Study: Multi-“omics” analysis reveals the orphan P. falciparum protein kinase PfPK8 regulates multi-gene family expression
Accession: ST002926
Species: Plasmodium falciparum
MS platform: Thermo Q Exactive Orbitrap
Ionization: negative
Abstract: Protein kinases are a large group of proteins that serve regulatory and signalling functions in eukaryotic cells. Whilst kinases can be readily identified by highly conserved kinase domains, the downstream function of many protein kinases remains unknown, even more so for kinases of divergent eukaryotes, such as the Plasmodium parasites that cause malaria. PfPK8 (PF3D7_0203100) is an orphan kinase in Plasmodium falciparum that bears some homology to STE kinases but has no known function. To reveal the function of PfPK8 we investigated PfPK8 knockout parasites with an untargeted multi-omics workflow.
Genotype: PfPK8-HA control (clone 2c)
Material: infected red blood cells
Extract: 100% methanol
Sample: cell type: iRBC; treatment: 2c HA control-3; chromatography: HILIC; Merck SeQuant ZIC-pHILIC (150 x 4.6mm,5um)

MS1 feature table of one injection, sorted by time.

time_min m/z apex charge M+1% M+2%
11.22 784.150 2.5e5 - - -
11.22 165.570 1.8e5 2 20 -
11.22 354.129 1.7e5 1 16 -
11.22 293.114 1.2e5 - - -
11.22 423.152 1.0e5 1 26 -
11.22 130.077 9.6e4 - - -
11.22 101.024 5.9e4 - - -
11.23 143.083 1.9e5 - - -
11.23 369.250 1.1e5 - - -
11.23 178.072 7.5e4 - - -
11.25 160.949 6.8e4 - - -
11.25 227.140 5.7e4 - - -
11.27 193.072 9.5e4 - - -
11.27 314.136 7.5e4 - - -
11.29 810.528 5.6e4 - - -
11.30 242.078 9.5e4 - - -
11.32 514.214 9.6e4 - - -
11.32 453.335 7.8e4 - - -
11.32 376.116 6.2e4 - - -
11.35 112.994 1.6e5 - - -
11.35 130.098 1.5e5 - - -
11.35 185.112 1.3e5 - - -
11.35 229.156 6.8e4 - - -
11.36 513.210 3.5e5 - - -
11.40 207.075 1.2e5 - - -
11.40 417.163 7.4e4 1 16 -
11.40 672.336 7.0e4 1 39 -
11.41 269.076 9.0e4 - - -
11.41 637.430 5.4e4 1 41 -
11.41 251.065 5.3e4 - - -
11.45 112.977 1.4e5 - - -
11.45 112.997 6.6e4 - - -
11.45 302.136 5.9e4 - - -
11.45 185.106 5.8e4 - - -
11.45 423.186 5.2e4 - - -
11.47 426.191 6.5e4 1 44 -
11.47 255.110 5.9e4 - - -
11.47 281.076 5.5e4 - - -
11.48 667.440 9.6e4 1 41 -
11.48 893.608 9.5e4 1 60 23
11.48 105.019 7.3e4 - - -
11.48 469.205 6.0e4 - - -
11.48 730.539 5.3e4 - - -
11.50 260.089 3.9e5 1 12 -
11.51 171.078 1.8e5 - - -
11.53 353.158 2.4e5 1 19 -
11.53 112.979 1.1e5 - - -
11.53 653.331 9.4e4 - - -
11.53 215.126 5.5e4 - - -
11.53 224.057 5.0e4 - - -
11.56 429.155 6.8e4 - - -
11.56 441.176 5.8e4 - - -
11.58 678.500 3.5e5 - - -
11.58 444.210 2.1e5 1 19 -
11.58 467.324 5.7e4 - - -
11.60 112.994 1.4e5 - - -
11.60 414.170 1.3e5 1 24 -
11.60 534.197 1.3e5 1 27 -
11.60 130.051 5.9e4 - - -
11.61 225.065 4.0e5 1 14 -
11.61 241.039 1.1e5 - - -
11.61 617.355 7.4e4 1 39 -
11.61 265.057 6.6e4 - - -
11.61 562.118 5.6e4 - - -
11.61 203.091 5.5e4 - - -
11.61 407.172 5.4e4 1 33 -
11.66 181.072 3.4e5 - - -
11.66 177.040 3.0e5 - - -
11.66 100.985 2.4e5 - - -
11.66 152.018 9.6e4 - - -
11.66 122.968 6.7e4 - - -
11.71 149.046 1.5e5 - - -
11.71 389.167 9.5e4 - - -
11.73 116.960 1.2e5 - - -
11.73 216.099 8.3e4 - - -
11.74 496.216 6.1e4 - - -
11.76 384.845 5.2e4 3 42 -
11.78 167.058 7.9e4 - - -
11.78 364.118 6.7e4 - - -
11.79 445.699 1.5e5 2 44 -
11.79 296.797 1.2e5 3 85 -
11.79 112.973 5.8e4 - - -
11.81 253.086 3.7e5 1 9 -
11.81 892.406 2.2e5 1 48 -
11.83 264.060 7.9e4 - - -
11.83 855.364 5.9e4 1 59 -
11.84 144.975 1.0e5 - - -
11.86 110.036 1.4e5 - - -
11.86 393.164 5.1e4 - - -
11.88 112.978 1.3e5 - - -
11.88 246.108 8.9e4 - - -
11.88 291.121 5.3e4 - - -
11.90 166.023 1.4e5 1 14 -
11.90 233.066 1.1e5 - - -
11.90 243.063 7.6e4 - - -
11.90 168.050 6.4e4 - - -
11.91 718.306 1.9e5 1 39 -
11.91 337.104 1.7e5 - - -
11.91 206.047 7.3e4 - - -
11.91 247.081 7.2e4 - - -
11.93 378.098 2.2e5 - - -
11.93 173.082 1.0e5 - - -
11.93 358.649 6.2e4 - - -
11.96 287.052 5.0e5 1 12 2
11.96 116.929 6.2e4 - - -
11.96 347.120 5.1e4 - - -
11.99 378.134 1.6e5 1 23 -
12.01 121.030 3.0e5 - - -
12.05 197.808 3.9e5 - - -
12.05 195.811 3.2e5 - - -
12.05 112.979 8.7e4 - - -
12.08 359.157 1.8e5 1 16 -
12.10 145.062 2.6e5 - - -
12.10 92.928 7.8e4 - - -
12.10 94.925 6.3e4 - - -
12.10 224.013 5.0e4 - - -
12.11 403.556 9.8e4 2 40 -
12.13 136.033 8.5e4 - - -
12.13 169.834 6.3e4 - - -
12.15 531.255 1.3e5 - - -
12.15 309.074 6.7e4 - - -
12.15 254.698 5.1e4 - - -
12.16 808.119 1.7e5 1 27 12
12.20 94.925 2.3e5 - - -
12.20 504.210 1.7e5 1 29 -
12.20 757.423 1.6e5 1 43 100
12.20 208.001 5.3e4 - - -
12.21 533.253 1.4e5 1 34 -
12.21 142.917 8.1e4 - - -
12.21 532.259 5.9e4 - - -
12.21 96.960 5.7e4 - - -
12.23 306.049 1.3e5 - - -
12.23 201.077 6.9e4 - - -
12.24 216.099 1.8e5 - - -
12.26 241.094 2.1e5 - - -
12.28 303.933 6.6e4 - - -
12.28 301.936 6.3e4 - - -
12.28 483.319 5.1e4 - - -
12.29 256.059 2.5e5 - - -
12.29 290.088 2.4e5 - - -
12.29 211.001 1.4e5 - - -
12.31 258.135 1.5e5 - - -
12.31 258.056 7.8e4 - - -
12.31 228.051 7.4e4 - - -
12.31 405.108 7.3e4 - - -
12.31 151.046 6.8e4 - - -
12.31 642.347 5.4e4 - - -
12.31 133.015 5.3e4 - - -
12.33 186.019 4.2e5 1 7 36
12.33 389.168 4.1e5 1 19 -
12.33 134.895 2.0e5 - - -
12.33 96.961 1.7e5 - - -
12.33 98.958 8.6e4 - - -
12.33 140.919 7.4e4 - - -
12.33 221.994 6.8e4 - - -
12.33 236.105 6.0e4 - - -
12.34 92.928 4.4e5 - - -
12.34 136.878 6.7e4 - - -
12.36 191.056 8.1e4 - - -
12.36 554.222 6.3e4 - - -
12.37 299.136 2.7e5 - - -
12.37 293.128 1.1e5 - - -
12.39 98.973 2.0e5 - - -
12.39 491.308 8.9e4 - - -
12.39 123.020 6.6e4 - - -
12.39 217.030 5.9e4 - - -
12.39 116.080 5.6e4 - - -
12.39 406.210 5.3e4 - - -
12.39 223.991 5.3e4 - - -
12.40 141.031 2.6e5 - - -
12.40 112.976 2.6e5 - - -
12.40 276.109 9.2e4 - - -
12.40 138.875 8.1e4 - - -
12.40 304.999 7.1e4 - - -
12.40 312.086 6.8e4 - - -
12.40 940.646 5.7e4 - - -
12.40 337.109 5.6e4 - - -
12.42 426.163 3.3e5 1 22 -
12.42 405.227 2.4e5 - - -
12.42 164.048 1.9e5 - - -
12.42 263.134 1.7e5 - - -
12.42 303.002 1.5e5 - - -
12.42 335.113 1.3e5 - - -
12.42 313.042 1.1e5 - - -
12.42 298.116 1.0e5 - - -
12.42 209.060 9.6e4 - - -
12.42 177.041 9.3e4 - - -
12.42 207.054 8.8e4 - - -
12.42 243.135 7.8e4 - - -
12.42 743.543 7.4e4 - - -
12.42 166.045 6.5e4 - - -
12.42 221.154 6.3e4 - - -
12.42 400.130 6.2e4 - - -
12.42 300.140 5.3e4 - - -
12.44 261.138 5.1e5 - - -
12.44 421.211 3.8e5 - - -
12.44 164.035 3.4e5 - - -
12.44 435.226 3.3e5 1 20 39
12.44 329.153 2.0e5 1 20 43
12.44 423.208 1.5e5 1 28 -
12.44 161.046 1.5e5 - - -
12.44 399.188 1.3e5 - - -
12.44 462.140 1.2e5 - - -
12.44 225.099 1.2e5 - - -
12.44 311.168 9.6e4 - - -
12.44 249.137 8.2e4 - - -
12.44 279.129 8.2e4 - - -
12.44 294.179 7.7e4 - - -
12.44 130.957 6.3e4 - - -
12.44 188.093 5.5e4 - - -
12.44 137.987 5.0e4 - - -
12.45 303.084 3.3e5 1 14 -
12.45 311.045 2.6e5 - - -
12.45 258.182 2.0e5 1 11 -
12.45 503.301 1.1e5 - - -
12.45 786.529 8.4e4 - - -
12.45 230.086 7.3e4 - - -
12.45 294.159 6.7e4 - - -
12.45 651.142 6.3e4 - - -
12.47 229.048 4.0e5 - - -
12.47 471.215 1.7e5 2 50 -
12.47 98.957 1.1e5 - - -
12.47 233.097 1.1e5 - - -
12.47 939.642 9.3e4 - - -
12.47 407.224 8.8e4 - - -
12.47 179.072 7.9e4 - - -
12.47 729.468 7.0e4 - - -
12.48 219.045 4.1e5 - - -
12.48 242.115 3.2e5 1 7 30
12.48 631.247 2.2e5 1 43 -
12.48 277.132 1.8e5 1 12 -
12.48 215.033 1.8e5 - - -
12.48 342.076 1.8e5 - - -
12.48 211.992 1.0e5 - - -
12.48 356.219 6.6e4 - - -
12.48 836.540 6.2e4 - - -
12.48 171.006 5.6e4 - - -
12.48 295.050 5.4e4 - - -
12.48 344.040 5.4e4 - - -
12.50 152.048 4.5e5 - - -
12.50 572.080 3.4e5 1 18 -
12.50 435.119 2.0e5 - - -
12.50 154.045 1.7e5 - - -
12.50 319.063 1.5e5 - - -
12.50 289.104 1.3e5 - - -
12.50 199.001 1.3e5 - - -
12.50 790.551 7.8e4 - - -
12.50 519.295 6.0e4 - - -
12.50 268.071 5.8e4 - - -
12.50 357.087 5.1e4 - - -
12.51 864.569 3.0e5 - - -
12.51 242.140 1.1e5 - - -
12.51 209.994 1.0e5 - - -
12.51 442.194 6.9e4 - - -
12.51 631.395 6.4e4 - - -
12.51 120.045 5.6e4 - - -
12.51 196.074 5.1e4 - - -
12.53 243.099 1.9e5 - - -
12.53 456.173 1.1e5 - - -
12.53 116.062 7.2e4 - - -
12.53 262.141 6.3e4 - - -
12.55 368.157 1.5e5 - - -
12.55 231.045 1.3e5 - - -
12.55 100.971 9.5e4 - - -
12.56 320.058 3.5e5 - - -
12.56 169.098 2.1e5 - - -
12.56 108.902 1.9e5 - - -
12.56 110.899 1.3e5 - - -
12.56 388.019 1.0e5 - - -
12.56 259.093 6.8e4 - - -
12.56 135.945 5.9e4 - - -
12.56 445.699 5.7e4 - - -
12.56 134.047 5.5e4 - - -
12.58 316.115 4.3e5 1 14 -
12.58 112.975 3.4e5 - - -
12.58 98.973 3.3e5 - - -
12.58 132.946 1.4e5 - - -
12.58 352.092 1.4e5 1 16 51
12.58 861.550 1.1e5 1 54 -
12.58 304.016 9.8e4 - - -
12.58 835.534 9.7e4 - - -
12.58 164.838 9.2e4 - - -
12.58 278.164 6.1e4 - - -
12.58 424.136 5.5e4 - - -
12.60 248.054 3.5e5 - - -
12.60 325.184 1.0e5 - - -
12.60 150.887 9.1e4 - - -
12.60 306.013 7.6e4 - - -
12.60 205.075 6.7e4 - - -
12.60 802.512 5.1e4 - - -
12.61 134.865 4.5e5 - - -
12.61 132.868 4.3e5 - - -
12.61 494.189 3.1e5 1 23 -
12.61 136.863 1.8e5 - - -
12.61 283.087 1.0e5 - - -
12.61 366.037 9.6e4 - - -
12.61 132.886 8.2e4 - - -
12.61 181.039 8.1e4 - - -
12.61 146.867 7.2e4 - - -
12.61 530.166 5.6e4 - - -
12.63 130.889 1.7e5 - - -
12.63 529.239 9.0e4 - - -
12.63 142.973 8.8e4 - - -
12.63 144.870 6.8e4 - - -
12.63 399.026 5.7e4 - - -
12.64 128.892 1.3e5 - - -
12.64 197.973 5.6e4 - - -
12.66 108.902 1.8e5 - - -
12.66 196.065 1.6e5 - - -
12.66 197.033 5.0e4 - - -
12.67 99.970 1.3e5 - - -
12.69 201.088 4.2e5 - - -
12.69 161.057 4.2e5 - - -
12.69 195.811 4.0e5 - - -
12.69 528.237 3.5e5 2 49 -
12.69 96.978 2.6e5 - - -
12.69 374.132 1.8e5 - - -
12.69 140.976 9.4e4 - - -
12.69 337.044 5.3e4 - - -
12.71 98.960 2.3e5 - - -
12.71 158.082 1.1e5 - - -
12.71 359.023 6.5e4 - - -
12.71 193.979 5.6e4 - - -
12.71 319.241 5.0e4 - - -
12.72 320.092 3.8e5 - - -
12.72 150.033 3.5e5 - - -
12.72 357.026 1.9e5 - - -
12.72 195.976 1.5e5 - - -
12.72 379.008 1.2e5 - - -
12.72 152.030 1.2e5 - - -
12.72 125.036 7.9e4 - - -
12.72 459.119 7.5e4 - - -
12.72 760.514 7.3e4 - - -
12.72 130.051 6.4e4 - - -
12.72 417.162 6.4e4 - - -
12.72 215.056 5.8e4 - - -
12.72 381.005 5.7e4 - - -
12.74 112.973 1.9e5 - - -
12.74 207.979 1.4e5 - - -
12.74 152.884 1.0e5 - - -
12.74 865.573 9.3e4 - - -
12.74 209.976 9.1e4 - - -
12.74 686.116 5.0e4 - - -
12.75 145.051 2.0e5 - - -
12.75 114.990 1.6e5 - - -
12.75 698.079 1.5e5 - - -
12.75 218.052 8.9e4 - - -
12.75 368.077 6.7e4 - - -
12.77 248.033 9.4e4 - - -
12.77 281.127 8.9e4 - - -
12.77 237.062 7.4e4 - - -
12.79 358.126 1.1e5 - - -
12.79 377.114 1.0e5 - - -
12.79 473.200 8.0e4 - - -
12.80 650.139 1.6e5 - - -
12.80 404.015 1.1e5 - - -
12.80 218.067 1.0e5 - - -
12.80 154.062 9.9e4 - - -
12.80 273.120 8.1e4 - - -
12.80 136.892 7.0e4 - - -
12.80 652.137 6.8e4 - - -
12.80 700.077 6.8e4 - - -
12.80 295.984 6.7e4 - - -
12.80 436.230 6.6e4 - - -
12.80 313.955 5.7e4 - - -
12.80 297.981 5.6e4 - - -
12.82 332.110 1.8e5 - - -
12.82 383.074 1.5e5 - - -
12.82 597.387 1.1e5 1 56 -
12.82 208.935 1.0e5 - - -
12.82 168.836 9.0e4 - - -
12.82 187.109 8.3e4 - - -
12.82 361.092 7.1e4 - - -
12.82 529.190 6.9e4 - - -
12.82 475.305 6.2e4 - - -
12.82 720.061 6.0e4 - - -
12.82 509.078 5.5e4 - - -
12.82 311.958 5.4e4 - - -
12.82 160.062 5.1e4 - - -
12.83 96.963 3.8e5 - - -
12.83 370.235 2.2e5 1 20 -
12.83 170.833 1.6e5 - - -
12.83 507.082 1.6e5 - - -
12.83 202.083 1.5e5 - - -
12.83 347.103 1.4e5 - - -
12.83 350.103 7.8e4 - - -
12.83 162.054 6.0e4 - - -
12.83 385.071 5.8e4 - - -
12.83 157.051 5.5e4 - - -
12.85 290.088 4.3e5 1 12 -
12.85 257.151 3.3e5 - - -
12.85 218.040 2.2e5 - - -
12.85 263.071 1.8e5 - - -
12.85 231.062 1.5e5 - - -
12.85 188.057 1.4e5 - - -
12.85 265.132 1.1e5 - - -
12.85 172.831 9.7e4 - - -
12.85 422.214 9.2e4 - - -
12.85 330.076 7.6e4 - - -
12.85 449.113 6.8e4 - - -
